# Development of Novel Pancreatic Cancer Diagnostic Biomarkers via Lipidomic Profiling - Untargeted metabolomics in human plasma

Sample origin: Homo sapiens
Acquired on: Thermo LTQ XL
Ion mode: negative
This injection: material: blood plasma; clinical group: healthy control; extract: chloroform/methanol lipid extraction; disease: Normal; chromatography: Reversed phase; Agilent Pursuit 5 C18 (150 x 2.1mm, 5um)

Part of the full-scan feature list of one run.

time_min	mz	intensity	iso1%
6.26	180.972	8.0e4	-
6.26	316.946	3.6e4	-
6.26	384.933	1.0e4	-
6.31	102.957	1.5e4	-
6.32	760.554	1.7e4	-
6.32	906.611	1.2e4	-
6.33	580.491	2.9e4	-
6.36	801.533	1.1e4	-
6.37	733.546	8.4e4	46
6.39	774.524	2.9e4	45
6.46	800.540	4.6e4	42
6.47	744.559	1.7e4	-
6.48	218.971	1.7e4	-
6.50	850.555	1.5e4	-
6.50	172.966	1.2e4	-
6.53	154.974	7.1e4	-
6.53	128.974	2.1e4	-
6.53	250.144	1.5e4	-
6.54	824.539	8.7e4	43
6.54	110.984	3.4e4	-
6.63	826.555	5.4e4	50
6.67	139.007	6.1e3	-
6.70	737.533	6.5e3	-
6.74	747.562	2.0e5	44
6.74	91.004	7.6e3	-
6.77	115.174	5.9e3	-
6.83	850.556	5.7e4	48
6.85	102.976	5.4e4	-
6.86	762.504	1.5e4	-
6.88	513.348	1.4e4	-
6.90	773.578	1.5e4	-
6.90	776.540	1.4e4	-
6.96	582.508	3.0e4	37
6.98	826.556	6.7e4	55
6.98	145.750	5.7e3	-
7.07	128.975	4.4e4	-
7.15	802.556	8.3e4	45
7.22	746.509	1.2e4	51
7.27	828.571	5.5e4	50
7.27	139.007	6.4e3	-
7.28	180.973	7.3e3	-
7.33	810.561	1.2e4	-
7.35	852.571	1.0e4	-
7.41	772.524	4.4e4	-
7.42	722.509	8.4e5	44
7.42	469.322	7.0e4	-
7.42	496.324	2.7e4	-
7.49	112.985	1.7e6	2
7.49	760.525	5.8e4	46
7.53	748.524	7.4e5	50
7.53	698.508	4.7e5	42
7.53	140.994	1.4e5	-
7.53	495.322	1.2e5	-
7.53	343.993	5.9e4	-
7.53	180.972	4.4e4	-
7.54	154.974	1.2e5	-
7.54	581.523	3.3e4	-
7.55	724.524	4.6e4	-
7.55	786.561	2.8e4	-
7.57	110.984	4.8e4	-
7.57	128.974	4.4e4	-
7.57	102.975	2.9e4	-
7.61	816.571	1.7e4	-
7.65	775.592	6.4e4	47
7.65	838.591	9.1e3	-
7.70	778.556	1.9e4	40
7.72	878.586	1.1e4	-
7.80	748.524	1.2e4	-
7.80	250.144	9.5e3	-
7.83	804.572	9.5e4	48
7.96	610.538	7.3e3	-
7.98	854.588	4.7e4	51
7.99	766.536	1.1e4	-
8.02	180.973	7.2e3	-
8.07	145.730	5.7e3	-
8.09	102.976	4.4e4	-
8.09	832.593	1.3e4	-
8.09	91.004	5.1e3	-
8.17	742.535	5.7e3	-
8.19	830.587	8.4e4	52
8.27	774.540	2.3e4	47
8.34	700.525	1.1e4	-
8.34	172.966	1.1e4	-
8.36	180.972	4.1e4	-
8.36	158.978	3.5e4	-
8.36	248.959	3.0e4	-
8.36	218.971	1.3e4	-
8.36	157.011	8.1e3	-
8.37	788.577	1.2e4	-
8.40	818.585	1.4e4	-
8.40	139.007	9.3e3	-
8.43	750.540	9.0e4	46
8.49	102.975	1.3e4	-
8.56	856.602	4.4e4	54
8.61	790.593	1.2e4	-
8.65	180.972	5.9e4	-
8.69	726.540	7.0e4	44
8.71	794.528	9.9e3	-
8.71	139.007	9.1e3	-
8.72	814.592	1.2e4	-
8.74	248.959	5.0e4	-
8.74	316.946	1.6e4	-
8.77	840.607	1.5e4	-
8.85	803.624	8.2e4	49
8.87	871.609	1.0e4	-
8.87	115.146	8.3e3	-
8.90	128.974	4.0e4	-
8.90	218.971	2.0e4	-
8.91	829.639	3.4e4	49
8.91	172.966	1.4e4	-
8.91	250.143	1.3e4	-
8.98	806.586	1.2e4	-
9.06	832.602	4.8e4	49
9.09	102.975	1.0e4	-
9.21	855.655	4.7e4	60
9.26	638.570	3.0e4	43
9.40	139.007	1.1e4	-
9.42	238.930	1.3e4	-
9.43	174.955	1.2e4	-
9.49	858.618	1.2e4	-
9.51	664.585	2.1e4	-
9.55	690.600	2.1e4	-
9.60	691.604	1.1e4	-
9.61	817.638	3.9e4	51
9.66	139.007	1.0e4	-
9.74	728.556	1.9e4	-
9.75	828.652	1.2e4	-
9.80	129.975	1.1e4	-
9.87	843.656	4.3e4	49
9.92	172.966	9.9e3	-
10.03	112.985	7.2e5	2
10.03	180.972	1.8e5	-
10.03	343.993	3.0e4	-
10.03	652.585	2.9e4	-
10.03	157.011	2.7e4	-
10.03	162.982	2.5e4	-
10.03	238.931	2.3e4	-
10.03	129.975	1.7e4	-
10.05	452.921	1.6e4	-
10.11	248.959	2.2e5	5
10.11	316.946	1.1e5	-
10.11	384.933	4.4e4	-
10.11	102.957	3.7e4	-
10.14	306.918	1.5e4	-
10.20	174.955	1.6e4	-
10.32	678.600	1.6e4	-
10.33	250.143	9.8e3	-
10.36	832.659	3.3e4	-
10.44	831.654	6.2e4	-
10.44	128.974	4.0e4	-
10.44	102.975	1.7e4	-
10.44	232.987	9.4e3	-
10.51	110.984	4.9e4	-
10.67	113.989	1.1e4	-
10.72	172.966	1.3e4	-
10.77	857.670	6.6e4	54
10.85	157.011	1.1e4	-
10.88	667.603	3.3e4	-
10.92	666.600	7.6e4	-
10.94	692.615	5.6e4	45
11.17	306.918	2.0e4	-
11.18	238.931	2.9e4	-
11.18	129.975	1.9e4	-
11.18	157.011	1.6e4	-
11.18	113.989	1.6e4	-
11.20	316.946	1.7e5	-
11.20	384.933	6.9e4	-
11.20	452.921	2.8e4	-
11.20	170.944	1.5e4	-
11.20	242.942	1.4e4	-
11.25	692.615	5.6e4	46
11.39	118.992	1.2e4	-
11.40	845.670	6.3e4	52
11.40	172.966	1.2e4	-
11.42	913.658	1.2e4	-
11.46	218.971	1.7e4	-
11.49	680.615	1.2e4	-
11.80	102.957	4.2e4	-
11.80	249.963	1.4e4	-
11.86	306.917	2.8e4	-
11.87	316.946	1.9e5	-
11.87	238.931	3.7e4	-
11.87	174.955	3.5e4	-
11.90	680.617	8.6e4	45
11.90	670.588	2.0e4	-
11.93	170.944	1.5e4	-
11.95	249.963	1.5e4	-
11.96	242.942	1.8e4	-
11.99	248.959	3.1e5	-
11.99	384.933	8.0e4	-
11.99	452.921	3.2e4	-
11.99	113.989	1.6e4	-
12.17	129.975	1.9e4	-
12.29	162.982	2.0e4	-
12.29	157.011	2.0e4	-
12.43	110.984	3.3e4	-
12.43	172.966	1.5e4	-
12.49	859.686	8.3e4	49
12.50	128.975	2.0e4	-
12.50	927.672	1.3e4	-
